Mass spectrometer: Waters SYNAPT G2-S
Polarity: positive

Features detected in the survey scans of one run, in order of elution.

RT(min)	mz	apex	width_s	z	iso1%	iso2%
12.00	174.103	2.6e2	119	-	-	-
12.00	175.085	2.3e2	80	-	-	-
12.00	134.071	2.2e2	67	-	-	-
12.08	758.705	3.3e2	95	-	-	-
12.08	263.163	3.1e2	31	-	-	-
12.08	284.332	2.5e2	107	-	-	-
12.08	180.102	2.2e2	135	-	-	-
12.08	343.176	2.1e2	21	-	-	-
12.08	249.185	2.1e2	63	-	-	-
12.08	290.075	2.1e2	55	-	-	-
12.08	166.121	2.0e2	43	-	-	-
12.08	308.208	2.0e2	59	-	-	-
12.08	237.110	1.8e2	75	-	-	-
12.13	215.089	7.5e2	150	-	-	-
12.13	207.098	3.9e2	211	-	-	-
12.13	778.756	3.3e2	59	-	-	-
12.13	126.078	3.1e2	72	-	-	-
12.13	273.131	2.9e2	119	-	-	-
12.13	178.134	2.6e2	90	-	-	-
12.13	191.130	2.2e2	63	-	-	-
12.13	311.930	2.1e2	39	-	-	-
12.13	152.063	2.0e2	28	-	-	-
12.13	838.784	2.0e2	44	-	-	-
12.13	265.105	1.6e2	55	-	-	-
12.21	125.083	2.1e3	275	-	-	-
12.21	122.097	1.8e3	247	-	-	-
12.21	261.146	3.8e2	90	-	-	-
12.21	615.135	3.7e2	20	-	-	-
12.21	163.124	3.1e2	39	-	-	-
12.21	313.166	2.7e2	32	-	-	-
12.21	321.205	1.7e2	23	-	-	-
12.27	843.730	8.7e2	55	-	-	-
12.27	109.077	5.7e2	254	-	-	-
12.27	130.160	3.5e2	111	-	-	-
12.27	151.087	3.1e2	23	-	-	-
12.27	786.732	2.6e2	111	-	-	-
12.27	410.858	2.5e2	20	-	-	-
12.27	138.056	2.2e2	51	-	-	-
12.27	335.222	2.2e2	55	-	-	-
12.27	429.319	2.2e2	36	-	-	-
12.27	185.888	1.8e2	44	-	-	-
12.27	177.139	1.7e2	32	-	-	-
12.32	355.155	5.6e2	11	-	-	-
12.32	149.083	4.3e2	70	-	-	-
12.32	786.723	3.5e2	98	-	-	-
12.32	259.115	3.4e2	100	-	-	-
12.32	369.298	2.5e2	47	-	-	-
12.32	365.107	2.4e2	75	-	-	-
12.32	338.343	2.3e2	47	-	-	-
12.32	289.180	2.1e2	47	-	-	-
12.32	295.188	2.0e2	47	-	-	-
12.32	160.088	1.7e2	40	-	-	-
12.32	350.256	1.7e2	20	-	-	-
12.32	159.093	1.4e2	20	-	-	-
12.40	187.127	8.6e2	135	-	-	-
12.40	762.741	5.2e2	44	-	-	-
12.40	698.991	3.9e2	13	-	-	-
12.40	242.848	2.9e2	52	-	-	-
12.40	283.224	2.9e2	98	-	-	-
12.40	206.192	2.8e2	28	-	-	-
12.40	269.138	2.7e2	39	-	-	-
12.40	194.129	2.1e2	83	-	-	-
12.40	327.250	2.1e2	51	-	-	-
12.46	521.381	2.6e3	20	-	-	-
12.46	174.084	8.2e2	80	-	-	-
12.46	354.285	5.7e2	123	-	-	-
12.46	255.120	4.5e2	34	-	-	-
12.46	317.138	4.2e2	31	-	-	-
12.46	831.697	3.0e2	36	-	-	-
12.46	149.022	2.7e2	24	-	-	-
12.46	184.114	2.0e2	52	-	-	-
12.46	253.142	1.9e2	36	-	-	-
12.54	684.202	2.4e3	20	1	65	49
12.54	123.092	1.2e3	250	-	-	-
12.54	817.713	5.4e2	111	-	-	-
12.54	810.761	5.1e2	40	-	-	-
12.54	216.126	3.1e2	20	-	-	-
12.54	343.173	3.0e2	24	-	-	-
12.54	155.156	2.8e2	75	-	-	-
12.54	190.133	2.8e2	43	-	-	-
12.54	257.100	2.7e2	44	-	-	-
12.54	277.178	2.7e2	67	-	-	-
12.54	259.152	2.7e2	142	-	-	-
12.54	151.098	2.5e2	51	-	-	-
12.54	379.917	2.5e2	39	-	-	-
12.54	758.715	2.5e2	47	-	-	-
12.54	192.174	2.4e2	40	-	-	-
12.54	345.186	2.3e2	34	-	-	-
12.54	179.119	2.1e2	28	-	-	-
12.54	111.067	1.5e2	32	-	-	-
12.54	230.074	1.4e2	39	-	-	-
12.59	761.736	8.2e2	72	-	-	-
12.59	614.648	3.2e2	20	-	-	-
12.59	536.644	3.2e2	24	3	131	-
12.59	329.194	2.6e2	103	-	-	-
12.59	272.155	2.2e2	44	-	-	-
12.59	165.048	2.0e2	63	-	-	-
12.59	100.075	1.4e2	31	-	-	-
12.67	274.167	4.2e2	32	-	-	-
12.67	778.767	4.0e2	63	-	-	-
12.67	551.320	3.7e2	32	-	-	-
12.67	845.694	3.2e2	16	-	-	-
12.67	830.733	3.1e2	68	-	-	-
12.67	114.092	3.0e2	47	-	-	-
12.67	570.959	3.0e2	15	-	-	-
12.67	120.082	2.9e2	75	-	-	-
12.67	161.108	2.6e2	55	-	-	-
12.67	263.126	2.5e2	95	-	-	-
12.67	259.094	2.4e2	47	-	-	-
12.67	180.114	2.2e2	55	-	-	-
12.67	369.888	2.1e2	20	-	-	-
12.67	610.023	1.8e2	20	-	-	-
12.73	745.592	5.8e2	23	1	52	-
12.73	309.166	2.4e2	47	-	-	-
12.73	703.545	2.0e2	83	-	-	-
12.73	175.098	1.8e2	47	-	-	-
12.79	772.613	4.1e2	43	-	-	-
12.79	811.744	3.7e2	28	-	-	-
12.79	507.294	2.6e2	40	-	-	-
12.79	277.143	2.2e2	78	-	-	-
12.79	152.082	2.1e2	86	-	-	-
12.79	232.170	2.0e2	32	-	-	-
12.86	663.454	1.3e3	16	-	-	-
12.86	483.180	7.1e2	20	-	-	-
12.86	445.223	3.8e2	15	-	-	-
12.86	167.080	3.6e2	51	-	-	-
12.86	136.022	3.3e2	75	-	-	-
12.86	221.116	2.3e2	40	-	-	-
12.86	206.139	2.1e2	31	-	-	-
12.86	149.072	1.9e2	31	-	-	-
12.86	273.130	1.7e2	28	-	-	-
12.92	136.088	3.3e2	28	-	-	-
12.92	124.076	3.2e2	107	-	-	-
12.92	182.191	2.4e2	24	-	-	-
12.92	299.146	1.9e2	31	-	-	-
13.00	387.135	7.3e2	28	-	-	-
13.00	757.703	6.8e2	116	-	-	-
13.00	414.269	6.8e2	28	-	-	-
13.00	139.087	4.0e2	72	-	-	-
13.00	429.121	3.1e2	23	-	-	-
13.00	225.108	2.6e2	39	-	-	-
13.00	145.106	2.1e2	67	-	-	-
13.00	192.138	2.1e2	103	-	-	-
13.00	299.181	2.0e2	36	-	-	-
13.00	326.377	2.0e2	36	-	-	-
13.00	179.128	1.8e2	59	-	-	-
13.06	174.083	9.4e2	258	-	-	-
13.06	239.089	7.8e2	267	-	-	-
13.06	111.092	6.4e2	166	-	-	-
13.06	456.141	4.5e2	20	-	-	-
13.06	273.094	4.4e2	83	-	-	-
13.06	844.734	2.4e2	150	-	-	-
13.06	280.095	2.2e2	31	-	-	-
13.06	235.167	2.1e2	44	-	-	-
13.06	729.669	1.9e2	36	-	-	-
13.06	259.150	1.6e2	20	-	-	-
13.13	171.100	1.3e3	55	-	-	-
13.13	355.283	4.5e2	39	-	-	-
13.13	305.158	4.2e2	67	-	-	-
13.13	226.159	3.8e2	36	-	-	-
13.19	201.074	1.2e3	131	-	-	-
13.19	165.114	9.2e2	69	-	-	-
13.19	271.188	8.4e2	247	-	-	-
13.19	315.178	7.5e2	31	-	-	-
13.19	447.901	5.1e2	15	-	-	-
13.19	274.170	4.7e2	16	-	-	-
13.19	221.162	4.2e2	39	-	-	-
13.19	245.137	3.9e2	59	-	-	-
13.19	287.146	3.7e2	51	-	-	-
13.19	744.689	2.3e2	86	-	-	-
13.25	815.709	3.7e3	210	-	-	-
13.25	339.158	2.2e3	12	-	-	-
13.25	799.694	1.9e3	20	-	-	-
13.25	107.967	1.4e3	69	-	-	-
13.25	809.734	1.3e3	20	1	71	-
13.25	110.072	8.3e2	88	-	-	-
13.25	829.724	7.3e2	33	-	-	-
13.25	342.870	7.0e2	12	-	-	-
13.25	178.122	5.5e2	32	-	-	-
13.25	252.877	5.3e2	20	-	-	-
13.25	216.130	4.0e2	60	-	-	-
13.25	293.208	3.2e2	24	-	-	-
13.25	310.836	2.3e2	28	-	-	-
13.25	199.093	1.8e2	25	-	-	-
13.33	103.956	3.8e3	28	-	-	-
13.33	232.897	2.4e3	20	-	-	-
13.33	105.954	1.8e3	33	-	-	-
13.33	144.983	1.8e3	36	-	-	-
13.33	146.981	1.4e3	20	-	-	-
13.33	247.167	1.3e3	28	-	-	-
13.33	271.167	1.3e3	17	-	-	-
13.33	189.113	1.0e3	12	-	-	-
13.33	290.075	6.5e2	35	-	-	-
13.47	122.965	1.5e3	16	-	-	-
13.47	132.956	1.5e3	13	-	-	-
13.47	137.965	9.8e2	20	-	-	-
13.47	121.958	9.3e2	20	-	-	-
13.47	133.064	6.1e2	32	-	-	-
13.52	143.042	1.2e3	12	-	-	-
13.52	127.980	2.8e2	20	-	-	-
